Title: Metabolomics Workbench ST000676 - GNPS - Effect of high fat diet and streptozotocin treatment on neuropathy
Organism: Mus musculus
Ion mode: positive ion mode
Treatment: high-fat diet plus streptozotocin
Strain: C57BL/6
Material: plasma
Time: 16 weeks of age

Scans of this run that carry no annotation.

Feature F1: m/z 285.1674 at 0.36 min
[59.0614, 6] [104.9908, 15] [120.9642, 43]
[135.0009, 10] [142.0833, 31] [155.0285, 73]
[165.0099, 12] [173.0381, 15] [177.0398, 7]
[179.0361, 11] [184.0927, 13] [201.1192, 13]
[202.9660, 100] [203.0601, 8] [225.0314, 31]
[229.1001, 42] [243.1331, 8] [268.1523, 13]

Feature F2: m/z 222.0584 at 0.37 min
[80.9474, 12] [96.0786, 8] [98.9199, 5]
[98.9762, 6] [118.0680, 7] [120.9625, 10]
[120.9689, 4] [139.9457, 3] [139.9968, 9]
[140.0669, 100] [140.1014, 12] [176.0555, 5]
[180.9233, 4] [180.9771, 40] [204.0480, 48]
[222.0582, 58]

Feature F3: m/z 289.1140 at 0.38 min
[61.9996, 5] [87.9774, 2] [105.0027, 44]
[149.0201, 1] [202.1162, 3] [206.9719, 2]
[206.9970, 2] [244.9704, 3] [245.1311, 2]
[289.1124, 100]

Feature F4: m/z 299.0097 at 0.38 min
[130.9377, 6] [135.0022, 100] [187.0009, 13]
[217.0062, 9] [217.0540, 6] [217.0781, 9]
[243.0630, 4] [299.0079, 60]

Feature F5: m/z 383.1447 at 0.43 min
[136.9395, 25] [202.9682, 9] [218.9428, 17]
[284.9708, 16] [300.9460, 27] [301.1414, 100]
[383.1416, 18]

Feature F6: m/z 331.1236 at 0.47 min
[104.9929, 94] [271.1033, 100] [331.1241, 66]

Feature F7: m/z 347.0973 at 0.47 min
[120.9664, 100] [287.0776, 90] [329.2122, 5]
[347.1000, 64]

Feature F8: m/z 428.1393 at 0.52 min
[339.2566, 3] [355.2625, 11] [356.2653, 6]
[357.2693, 61] [373.2756, 4] [374.2726, 4]
[375.2775, 42] [393.2903, 6] [428.1382, 100]

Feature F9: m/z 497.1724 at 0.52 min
[111.0935, 5] [271.0583, 5] [271.1006, 100]
[435.2483, 12] [437.1925, 37] [439.1969, 6]

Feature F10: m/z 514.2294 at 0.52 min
[100.1128, 12] [119.0849, 4] [219.1742, 8]
[287.1637, 4] [288.0954, 100] [288.1597, 6]
[415.2147, 11] [453.2603, 3] [454.1659, 8]
[454.2616, 26]

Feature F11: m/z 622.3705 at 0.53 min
[219.1730, 68] [387.1792, 11] [409.1581, 5]
[410.1617, 2] [437.1829, 3] [439.2480, 2]
[453.1569, 2] [560.2107, 3] [563.2346, 13]
[622.3679, 100]

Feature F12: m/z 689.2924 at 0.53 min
[409.1602, 100] [410.1649, 4] [411.1626, 4]
[425.1340, 19] [437.1895, 34] [453.1665, 4]
[689.2963, 30]

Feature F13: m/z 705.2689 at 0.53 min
[318.2957, 16] [319.3011, 12] [409.1637, 19]
[425.1359, 100] [426.1413, 9] [427.1418, 18]
[437.1900, 38] [438.1906, 5] [453.1635, 35]
[455.1670, 9] [479.1280, 9] [479.1510, 4]
[581.1996, 7] [599.2042, 4] [643.2026, 4]
[645.0201, 3] [645.1589, 5] [705.2603, 9]

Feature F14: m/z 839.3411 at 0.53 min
[425.1341, 57] [453.1651, 100] [839.3362, 13]

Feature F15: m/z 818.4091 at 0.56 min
[119.0857, 11] [135.0807, 3] [267.1221, 3]
[281.1380, 7] [387.1799, 37] [404.2064, 23]
[415.2105, 100] [432.2370, 54] [818.4079, 25]

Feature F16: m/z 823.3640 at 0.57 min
[409.1612, 31] [437.1925, 100] [823.3651, 28]

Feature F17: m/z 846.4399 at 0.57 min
[119.0852, 14] [135.0798, 6] [281.1376, 15]
[295.1170, 5] [397.2003, 5] [415.2092, 100]
[432.2359, 61] [846.4379, 20]

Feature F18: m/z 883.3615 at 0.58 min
[437.1920, 28] [453.1640, 100] [469.1623, 24]
[469.2223, 15]

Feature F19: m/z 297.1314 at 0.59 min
[105.0701, 9] [121.0263, 5] [122.0323, 4]
[133.0641, 59] [149.0230, 100] [150.0273, 96]
[151.0721, 4] [205.0864, 12] [206.0892, 24]
[279.1268, 11] [279.2324, 14] [280.1613, 38]

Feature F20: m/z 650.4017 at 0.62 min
[119.0854, 4] [135.0816, 1] [219.1736, 39]
[236.1654, 2] [281.1448, 2] [415.2089, 25]
[432.2368, 9] [437.1937, 6] [650.3961, 100]

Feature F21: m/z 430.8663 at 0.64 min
[105.0693, 4] [119.0865, 7] [120.0893, 4]
[129.0560, 3] [133.0650, 100] [135.0801, 3]
[147.0666, 3] [151.0768, 4] [279.1251, 22]
[280.1304, 4] [297.1326, 89] [414.1971, 14]
[415.2115, 7]

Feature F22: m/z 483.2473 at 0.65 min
[69.0463, 27] [119.0862, 11] [129.0525, 1]
[135.0780, 2] [279.1284, 1] [281.1453, 2]
[332.1346, 1] [415.2157, 26] [423.2213, 1]
[434.1610, 2] [465.1776, 1] [466.1871, 9]
[483.2499, 100]

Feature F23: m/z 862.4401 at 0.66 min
[119.0851, 8] [281.1360, 4] [297.1334, 15]
[415.2109, 100] [431.2055, 21] [432.2357, 61]
[448.2332, 15] [862.4369, 44]

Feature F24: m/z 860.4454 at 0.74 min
[119.0855, 8] [133.1001, 3] [281.1378, 4]
[415.2093, 55] [429.2251, 100] [432.2369, 26]
[445.2443, 7] [446.2515, 75] [473.2646, 8]
[474.2680, 11]

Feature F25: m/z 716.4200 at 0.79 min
[285.1876, 9] [302.2136, 27] [415.2111, 3]
[437.1915, 65] [438.1951, 100]

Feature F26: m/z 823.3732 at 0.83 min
[409.1738, 23] [437.1940, 100] [823.3791, 60]

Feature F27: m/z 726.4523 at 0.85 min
[312.2491, 16] [415.2118, 3] [437.1918, 100]
[726.4511, 36]

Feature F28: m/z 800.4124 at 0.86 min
[119.0857, 9] [281.1374, 4] [313.1194, 7]
[369.1816, 49] [386.2047, 37] [415.2106, 100]
[432.2362, 35] [800.4081, 38]

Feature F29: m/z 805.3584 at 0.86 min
[391.1732, 11] [437.1927, 100] [805.3666, 38]

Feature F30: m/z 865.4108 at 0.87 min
[437.1905, 30] [451.2074, 100] [453.1658, 8]
[865.4085, 55]

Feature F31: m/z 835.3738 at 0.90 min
[419.1794, 3] [420.1922, 6] [421.1613, 4]
[421.2133, 100] [437.1924, 87]

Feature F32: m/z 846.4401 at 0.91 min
[119.0857, 8] [281.1380, 7] [415.2108, 100]
[432.2375, 35] [846.4413, 19]

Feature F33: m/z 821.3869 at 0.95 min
[407.1824, 84] [437.1936, 100] [821.3851, 56]

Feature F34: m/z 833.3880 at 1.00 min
[419.1827, 100] [437.1940, 58] [833.3895, 52]

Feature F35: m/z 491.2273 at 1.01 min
[59.0623, 15] [104.1060, 1] [135.0784, 1]
[195.0328, 1] [301.1283, 1] [429.1680, 3]
[432.2194, 3] [435.1638, 1] [456.2331, 1]
[491.2318, 100]

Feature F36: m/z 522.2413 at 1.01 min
[105.0694, 7] [260.9918, 5] [265.1092, 4]
[337.0208, 8] [385.1620, 6] [393.0873, 31]
[449.1475, 100] [505.2225, 45] [522.2462, 47]

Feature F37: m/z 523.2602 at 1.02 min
[105.0701, 2] [106.0756, 1] [265.1075, 1]
[301.1469, 1] [337.0152, 1] [338.0226, 1]
[386.1624, 1] [389.1942, 2] [393.0935, 2]
[394.0896, 4] [437.1935, 1] [438.2022, 1]
[449.1515, 4] [450.1539, 14] [480.2351, 1]
[505.1624, 1] [506.2249, 14] [523.2656, 100]

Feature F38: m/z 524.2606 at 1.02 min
[331.1309, 12] [339.0394, 4] [377.0902, 6]
[383.2610, 11] [387.1921, 6] [395.1030, 30]
[433.1526, 4] [451.1646, 100] [507.2274, 13]

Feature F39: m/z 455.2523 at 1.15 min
[59.0628, 40] [455.2538, 100]

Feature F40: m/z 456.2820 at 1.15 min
[59.0627, 11] [60.0650, 1] [88.1137, 3]
[98.0971, 2] [119.0843, 1] [156.1373, 13]
[261.1128, 1] [263.1280, 1] [263.1465, 1]
[274.2721, 1] [337.2097, 1] [396.2277, 1]
[397.1971, 4] [411.2605, 1] [421.3177, 1]
[421.3467, 1] [439.2671, 1] [456.2841, 100]

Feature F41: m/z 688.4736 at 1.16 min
[184.0710, 4] [274.2750, 100] [385.2787, 4]
[531.2618, 3] [585.1696, 3] [585.1993, 10]
[590.3257, 17] [590.3481, 4] [606.2972, 7]
[688.4822, 16]

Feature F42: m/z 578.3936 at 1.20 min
[184.0726, 26] [502.3250, 5] [520.3386, 100]
[566.3218, 4] [578.3926, 17]

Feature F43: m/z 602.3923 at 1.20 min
[184.0726, 16] [526.3257, 6] [544.3383, 100]
[602.3910, 15]

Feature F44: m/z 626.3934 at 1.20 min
[184.0722, 13] [550.3259, 6] [568.3375, 100]
[626.3914, 15]

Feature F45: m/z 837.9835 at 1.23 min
[104.1065, 4] [483.2525, 9] [507.2475, 19]
[508.2712, 5] [520.3413, 5] [531.2394, 11]
[531.2557, 4] [542.3212, 51] [543.3071, 4]
[543.3259, 6] [544.3376, 8] [566.3204, 100]
[567.3314, 7] [568.3315, 5] [590.3176, 68]
[591.3107, 5] [591.3323, 4] [837.9800, 55]

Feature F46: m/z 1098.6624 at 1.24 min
[520.3456, 3] [542.3237, 4] [543.3274, 3]
[544.3371, 7] [566.3204, 7] [567.3268, 3]
[568.3416, 5] [590.3237, 3] [1039.6661, 3]
[1040.6805, 20] [1061.6898, 2] [1062.6587, 3]
[1063.6697, 12] [1085.6582, 15] [1086.6611, 9]
[1087.6738, 29] [1088.6780, 5] [1098.6555, 100]

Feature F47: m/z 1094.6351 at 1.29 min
[568.3362, 41] [569.3393, 42] [1094.6395, 100]

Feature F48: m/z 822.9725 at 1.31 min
[104.1073, 3] [502.3435, 1] [520.3295, 1]
[520.3470, 1] [526.2637, 1] [526.3305, 1]
[539.3187, 1] [544.3320, 1] [544.3517, 1]
[551.3190, 2] [551.8128, 1] [559.3063, 1]
[563.3020, 1] [563.3223, 1] [563.8179, 1]
[566.3406, 1] [820.3619, 1] [822.9781, 100]

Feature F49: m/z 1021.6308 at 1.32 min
[520.3411, 100] [544.3406, 21] [1021.6282, 65]

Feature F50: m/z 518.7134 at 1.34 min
[104.1055, 8] [119.0865, 6] [146.9799, 35]
[184.0712, 23] [199.0390, 6] [257.2433, 5]
[313.2709, 46] [314.2782, 9] [415.2018, 13]
[455.1736, 12] [455.2061, 11] [459.2447, 100]
[460.2569, 5] [483.3507, 18] [487.7628, 12]
[488.2502, 8] [500.3130, 8] [502.3368, 10]

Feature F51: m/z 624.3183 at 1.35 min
[104.1073, 5] [461.2021, 27] [483.2455, 40]
[503.1861, 40] [521.2064, 3] [542.3192, 100]
[564.2382, 14] [564.2702, 5] [564.3000, 14]
[624.3215, 97]

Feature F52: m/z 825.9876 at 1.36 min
[104.1064, 4] [483.2453, 15] [507.2467, 19]
[531.2460, 5] [542.3189, 75] [543.3214, 9]
[544.3400, 15] [566.3190, 100] [567.3010, 3]
[567.3256, 9] [568.3352, 10] [590.3185, 17]
[825.9831, 72]

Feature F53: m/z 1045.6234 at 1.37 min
[520.3376, 100] [544.3374, 56] [568.3369, 3]
[1045.6238, 82]

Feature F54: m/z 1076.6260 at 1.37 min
[520.3382, 81] [521.3441, 20] [542.3206, 65]
[543.3233, 18] [544.3361, 100] [545.3482, 16]
[566.3185, 57] [568.3339, 15] [1040.6681, 13]
[1041.6965, 12] [1061.6316, 16] [1061.6710, 17]
[1062.6758, 15] [1063.6608, 41] [1064.6606, 26]
[1065.6702, 27] [1066.6689, 14] [1067.6407, 16]

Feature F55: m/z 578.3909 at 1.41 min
[184.0728, 11] [502.3283, 8] [520.3384, 100]
[578.3918, 15]

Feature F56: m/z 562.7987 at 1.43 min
[86.0983, 5] [104.1064, 20] [184.0752, 16]
[285.1763, 10] [319.2079, 5] [362.2611, 4]
[479.1800, 9] [482.4017, 4] [483.2545, 19]
[502.3197, 9] [502.3488, 7] [527.3969, 20]
[545.2501, 8] [545.3020, 4] [546.2491, 7]
[546.2795, 9] [546.3712, 7] [562.8041, 100]

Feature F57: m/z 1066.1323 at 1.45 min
[104.1073, 3] [184.0723, 10] [502.3382, 3]
[518.3235, 6] [520.3405, 77] [521.3430, 19]
[522.3602, 3] [542.3183, 24] [543.3329, 11]
[546.3528, 27] [547.3633, 15] [566.3211, 6]
[568.3379, 4] [570.3564, 6] [1039.6862, 4]
[1061.6610, 5] [1063.6764, 5] [1066.1344, 100]

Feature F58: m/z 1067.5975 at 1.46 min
[184.0741, 4] [483.2519, 4] [507.2464, 5]
[518.3235, 5] [520.3384, 29] [521.3438, 23]
[542.3240, 66] [543.3263, 6] [544.3323, 4]
[546.3506, 6] [547.3618, 9] [548.3578, 5]
[566.3194, 100] [590.3203, 5]

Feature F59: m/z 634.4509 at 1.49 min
[88.1133, 1] [133.0849, 1] [177.1146, 2]
[184.0719, 6] [189.1259, 3] [291.2299, 3]
[339.1960, 2] [471.2358, 2] [491.2743, 2]
[499.1492, 1] [518.3142, 3] [546.3577, 2]
[547.3589, 15] [568.3511, 2] [574.2644, 1]
[617.1776, 11] [617.4316, 19] [634.4521, 100]

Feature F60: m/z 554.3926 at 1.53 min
[184.0730, 18] [478.3282, 9] [496.3380, 100]
[554.3912, 15]
